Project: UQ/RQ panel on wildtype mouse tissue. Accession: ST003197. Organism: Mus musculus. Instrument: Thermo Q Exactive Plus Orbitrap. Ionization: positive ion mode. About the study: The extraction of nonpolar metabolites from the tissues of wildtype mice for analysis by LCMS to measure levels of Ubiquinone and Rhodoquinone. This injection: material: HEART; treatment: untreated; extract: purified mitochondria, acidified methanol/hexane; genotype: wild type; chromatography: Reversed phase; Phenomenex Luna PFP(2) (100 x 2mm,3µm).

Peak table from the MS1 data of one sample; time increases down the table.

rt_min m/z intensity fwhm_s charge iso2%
9.78 826.683 2.4e4 6 1 -
9.78 631.552 1.9e4 3 - -
9.78 731.608 3.0e4 15 - -
9.78 872.627 2.6e4 2 - -
9.78 886.760 2.4e4 4 - -
9.78 817.687 2.0e4 6 - -
9.78 601.525 1.8e4 3 1 -
9.79 934.526 1.8e4 7 - -
9.79 907.630 1.6e4 3 - -
9.79 874.492 2.2e4 5 - -
9.79 912.594 1.7e4 4 - -
9.79 860.511 1.7e4 4 - -
9.79 839.557 3.1e4 10 - -
9.79 859.535 2.4e4 9 - -
9.79 633.582 1.7e4 5 - -
9.79 701.513 1.7e4 4 - -
9.79 702.531 1.6e4 6 - -
9.79 653.548 2.5e4 10 1 -
9.80 815.556 2.6e4 19 - -
9.80 960.564 1.8e4 2 - -
9.80 907.619 1.7e4 2 - -
9.80 868.608 1.7e4 6 - -
9.80 792.666 2.0e4 2 - -
9.80 882.470 1.7e4 1 - -
9.80 821.586 1.5e4 2 - -
9.80 641.364 1.5e4 1 - -
9.80 718.538 3.1e4 16 1 -
9.80 616.188 2.7e4 2 - -
9.80 781.563 2.0e4 6 - -
9.80 878.496 1.6e4 1 - -
9.80 863.566 2.6e4 27 - -
9.80 829.547 2.5e4 5 - -
9.80 767.543 2.1e4 5 - -
9.80 601.520 1.8e4 8 - -
9.80 880.466 1.7e4 2 - -
9.81 885.538 2.0e4 6 1 -
9.81 920.498 1.9e4 1 - -
9.81 618.190 1.6e4 3 - -
9.81 928.761 3.4e4 4 - -
9.81 813.684 3.0e4 13 - -
9.81 625.518 2.9e4 11 - -
9.81 880.440 1.8e4 3 - -
9.81 804.570 1.7e4 3 - -
9.81 703.559 1.5e4 4 - -
9.81 845.473 2.2e4 6 - -
9.82 890.467 2.2e4 8 1 -
9.82 898.467 3.5e4 10 - -
9.82 850.472 2.6e4 9 - -
9.82 917.484 1.7e4 4 1 -
9.82 881.467 1.6e4 2 - -
9.82 865.592 2.0e4 9 - -
9.82 842.586 1.9e4 12 - -
9.82 939.485 1.6e4 9 - -
9.82 866.450 1.5e4 4 - -
9.83 878.498 1.6e4 2 - -
9.83 896.468 5.5e4 7 - -
9.83 946.571 1.7e4 2 - -
9.83 924.494 1.6e4 7 - -
9.83 882.459 1.8e4 3 - -
9.84 880.625 1.8e4 4 - -
9.84 816.567 2.5e4 15 - -
9.84 631.552 1.8e4 3 - -
9.84 781.557 1.7e4 1 - -
9.84 977.465 1.9e4 4 - -
9.84 902.734 1.9e4 1 - -
9.84 897.474 3.2e4 10 - -
9.84 900.480 1.8e4 1 - -
9.84 752.543 1.6e4 8 - -
9.85 865.587 1.6e4 1 - -
9.86 829.558 2.1e4 4 - -
9.86 927.507 1.7e4 3 - -
9.87 844.469 3.8e4 10 - -
9.87 885.562 1.8e4 1 - -
9.87 926.508 1.7e4 2 - -
9.87 795.572 2.5e4 8 - -
9.87 902.737 1.8e4 3 - -
9.88 926.525 1.8e4 5 - -
9.88 945.506 1.8e4 2 - -
9.88 864.595 1.5e4 1 - -
9.88 745.560 1.9e4 6 - -
9.89 781.555 1.8e4 1 - -
9.91 928.768 2.0e4 2 - -
9.91 859.525 1.7e4 1 - -
9.92 928.754 1.8e4 2 - -
9.93 814.676 1.5e4 7 - -
9.94 907.644 1.9e4 3 1 -
9.94 977.464 1.7e4 3 - -
9.95 907.617 1.6e4 1 - -
9.95 928.771 2.0e4 1 - -
9.96 902.746 1.7e4 10 - -
9.96 892.654 2.2e4 5 - -
9.97 880.618 2.2e4 6 - -
9.97 833.591 2.1e4 8 - -
9.97 872.631 2.0e4 6 - -
9.98 804.561 1.5e4 5 - -
9.98 748.523 1.5e4 2 - -
10.00 856.590 2.4e4 2 - -
10.00 886.539 2.4e4 5 - -
10.00 925.512 1.5e4 1 - -
10.01 860.518 1.7e4 3 - -
10.01 885.551 3.6e4 5 - -
10.02 786.497 4.1e4 4 1 -
10.02 856.596 3.1e4 4 - -
10.02 896.537 2.7e4 3 - -
10.02 862.549 2.3e4 3 - -
10.02 697.480 2.1e4 6 1 -
10.02 756.554 3.6e4 14 - -
10.02 912.577 2.5e4 5 1 -
10.02 839.560 1.6e4 3 - -
10.02 922.722 1.6e4 4 1 -
10.02 907.519 1.5e4 2 - -
10.02 934.586 2.0e4 2 - -
10.02 837.679 1.5e4 2 - -
10.03 858.514 3.7e4 6 - -
10.03 771.506 2.2e4 3 - -
10.03 857.594 1.5e4 2 - -
10.03 859.527 3.3e4 6 - -
10.03 804.558 1.9e4 5 - -
10.03 757.552 1.5e4 4 - -
10.03 781.561 2.0e4 33 - -
10.04 928.758 1.6e4 1 - -
10.06 844.511 2.6e4 2 - -
10.06 925.518 4.5e4 4 - -
10.06 926.536 2.3e4 4 1 -
10.08 872.638 1.5e4 4 - -
10.08 902.754 1.5e4 2 - -
10.09 928.777 1.9e4 2 - -
10.09 881.617 1.5e4 2 - -
10.09 844.662 1.5e4 1 - -
10.09 789.540 3.7e4 15 - -
10.10 722.500 1.5e4 3 - -
10.10 902.733 1.5e4 1 - -
10.11 631.559 1.7e4 5 - -
10.11 834.258 1.6e4 2 - -
10.11 902.752 1.7e4 3 - -
10.11 928.763 2.0e4 2 - -
10.12 769.560 2.1e4 44 - -
10.12 942.494 1.6e4 1 - -
10.13 749.529 2.0e4 37 - -
10.13 834.246 1.6e4 1 - -
10.14 693.527 1.5e4 37 - -
10.14 892.657 2.4e4 21 - -
10.15 928.758 1.9e4 1 - -
10.15 814.533 3.5e4 2 - -
10.15 844.674 1.8e4 2 - -
10.15 631.558 1.7e4 5 - -
10.16 770.570 2.1e4 50 - -
10.16 872.630 1.8e4 21 - -
10.16 882.622 1.8e4 1 - -
10.16 902.737 1.6e4 1 - -
10.16 731.607 2.4e4 53 - -
10.17 928.771 2.3e4 2 - -
10.17 718.538 2.6e4 38 - -
10.17 927.760 2.3e4 22 - -
10.17 703.577 1.6e4 4 - -
10.18 902.753 1.7e4 1 - -
10.18 858.502 1.5e4 2 - -
10.18 880.607 2.7e4 12 - -
10.19 865.586 1.8e4 27 1 -
10.19 942.489 1.6e4 11 - -
10.19 839.551 1.8e4 8 - -
10.20 907.635 2.3e4 11 - -
10.20 902.734 1.6e4 1 - -
10.20 892.653 2.3e4 2 - -
10.20 859.530 1.6e4 7 - -
10.21 844.662 1.7e4 2 - -
10.23 814.558 3.1e4 7 - -
10.24 745.562 1.5e4 12 - -
10.25 795.577 1.9e4 27 - -
10.26 789.543 2.8e4 9 - -
10.26 817.721 1.6e4 2 - -
10.28 844.656 1.6e4 2 - -
10.29 814.557 3.2e4 12 - -
10.29 907.634 2.2e4 14 - -
10.31 813.690 2.6e4 6 - -
10.31 813.675 2.5e4 1 - -
10.31 839.560 1.6e4 14 - -
10.32 874.746 1.5e4 1 - -
10.34 816.571 2.0e4 15 - -
10.34 858.516 1.6e4 2 - -
10.35 902.742 1.7e4 1 - -
10.35 854.576 1.7e4 10 - -
10.35 844.675 1.8e4 3 - -
10.36 708.503 2.5e4 22 - -
10.36 865.586 1.6e4 36 - -
10.37 813.680 3.1e4 3 - -
10.37 928.768 2.2e4 24 - -
10.39 724.530 2.1e4 55 - -
10.40 611.187 2.3e4 60 - -
10.40 844.676 1.7e4 1 1 -
10.40 902.751 1.7e4 3 - -
10.41 776.561 1.5e4 23 - -
10.41 813.693 2.4e4 2 - -
10.42 902.741 1.6e4 2 - -
10.42 814.678 1.9e4 70 - -
10.43 902.751 1.9e4 5 - -
10.44 882.622 1.9e4 2 - -
10.46 814.531 3.1e4 1 - -
10.46 748.526 1.7e4 4 - -
10.48 736.578 1.9e4 40 - -
10.48 891.651 1.6e4 1 - -
10.49 872.625 1.5e4 2 - -
10.49 813.688 3.0e4 34 - -
10.50 796.575 2.2e4 68 - -
10.51 844.667 1.9e4 1 - -
10.51 741.528 2.8e4 42 - -
10.53 839.551 1.5e4 7 - -
10.54 831.565 2.4e4 29 - -
10.54 942.490 1.7e4 56 - -
10.54 814.557 3.0e4 59 - -
10.54 720.556 2.2e4 41 - -
10.55 844.671 1.9e4 2 1 -
10.55 631.562 1.7e4 42 - -
10.55 708.498 2.6e4 3 - -
10.56 902.747 1.7e4 14 - -
10.56 907.636 1.8e4 7 - -
10.58 796.581 1.8e4 2 - -
10.59 892.659 1.9e4 14 - -
10.59 740.524 5.5e4 44 - -
10.59 928.762 1.9e4 1 - -
10.59 844.674 1.7e4 2 - -
10.59 817.717 1.6e4 1 - -
10.60 839.549 1.8e4 2 - -
10.60 928.768 2.0e4 18 - -
10.62 816.571 2.0e4 22 - -
10.63 813.678 2.7e4 1 - -
10.64 844.658 1.7e4 3 - -
10.64 839.559 1.5e4 5 - -
10.64 844.673 1.7e4 4 - -
10.65 890.630 1.7e4 3 - -
10.66 748.522 1.7e4 13 - -
10.66 881.604 1.6e4 37 - -
10.66 890.658 1.6e4 3 - -
10.67 832.246 2.8e4 57 - -
10.67 634.454 2.0e4 25 - -
10.69 736.579 1.6e4 2 - -
10.70 678.478 1.9e4 50 - -
10.70 749.525 1.6e4 4 - -
10.72 839.550 1.6e4 3 - -
10.72 748.533 1.5e4 3 - -
10.73 789.537 2.0e4 2 - -
10.74 748.522 1.5e4 3 - -
10.76 804.561 1.9e4 18 - -
10.77 844.673 1.9e4 3 - -
10.77 789.539 2.5e4 4 - -
10.78 749.530 1.7e4 10 - -
10.81 927.761 1.7e4 29 - -
10.83 748.523 1.6e4 2 - -
10.85 872.628 1.8e4 1 - -
10.86 839.560 1.7e4 9 - -
10.86 902.753 1.6e4 11 - -
10.87 892.656 1.5e4 17 - -
10.87 844.675 1.7e4 6 - -
10.88 890.648 1.6e4 1 - -
10.88 820.595 1.7e4 26 - -
10.89 881.605 1.5e4 20 - -
10.91 749.530 1.7e4 7 - -
10.92 748.524 1.5e4 1 - -
10.93 788.545 4.5e4 2 - -
10.93 846.626 2.5e4 5 - -
10.95 908.502 1.9e4 3 - -
10.97 944.483 3.1e4 10 - -
10.97 908.481 1.9e4 4 - -
10.98 945.483 2.5e4 9 1 41
10.98 789.539 2.0e4 3 - -
10.99 943.485 3.9e4 9 - -
11.00 731.603 1.5e4 6 - -
11.01 789.647 3.8e4 1 - -
11.03 928.768 1.9e4 16 - -
11.03 732.543 1.6e4 2 - -
11.04 844.673 1.6e4 4 - -
11.05 789.649 3.3e4 1 - -
11.06 910.538 2.9e4 17 - -
11.07 846.615 2.0e4 2 - -
11.09 831.564 1.9e4 5 - -
11.09 804.562 1.6e4 10 - -
11.10 882.621 2.0e4 12 - -
11.12 926.521 1.7e4 17 1 -
11.12 731.601 1.6e4 17 - -
11.13 789.545 2.2e4 1 - -
11.14 749.532 1.5e4 9 - -
11.14 865.582 1.5e4 7 - -
11.15 756.550 1.5e4 1 - -
11.16 890.498 1.6e4 2 - -
11.17 788.545 4.8e4 5 - -
11.18 748.538 1.5e4 3 - -
11.18 814.531 2.5e4 2 - -
11.18 831.566 1.7e4 12 - -
11.19 789.624 4.0e4 14 - -
11.20 749.531 1.7e4 19 - -
11.22 788.545 4.3e4 2 - -
11.22 844.672 1.8e4 7 1 -
11.22 882.623 1.7e4 7 - -
11.23 748.525 1.6e4 2 - -
11.25 732.555 1.5e4 5 - -
11.26 892.656 1.5e4 5 - -
11.27 789.624 3.5e4 1 - -
11.27 911.553 1.8e4 28 - -
11.29 902.751 1.5e4 20 - -
11.30 928.761 1.7e4 1 - -
11.30 882.625 1.6e4 5 - -
11.31 820.593 1.5e4 10 - -
11.31 844.663 1.9e4 1 - -
11.35 804.560 1.8e4 9 1 -
11.35 820.601 1.5e4 3 - -
11.40 789.543 2.5e4 5 - -
11.42 788.545 4.6e4 10 - -
11.43 743.544 1.9e4 12 - -
11.47 789.545 2.2e4 1 - -
11.47 874.742 1.6e4 2 - -
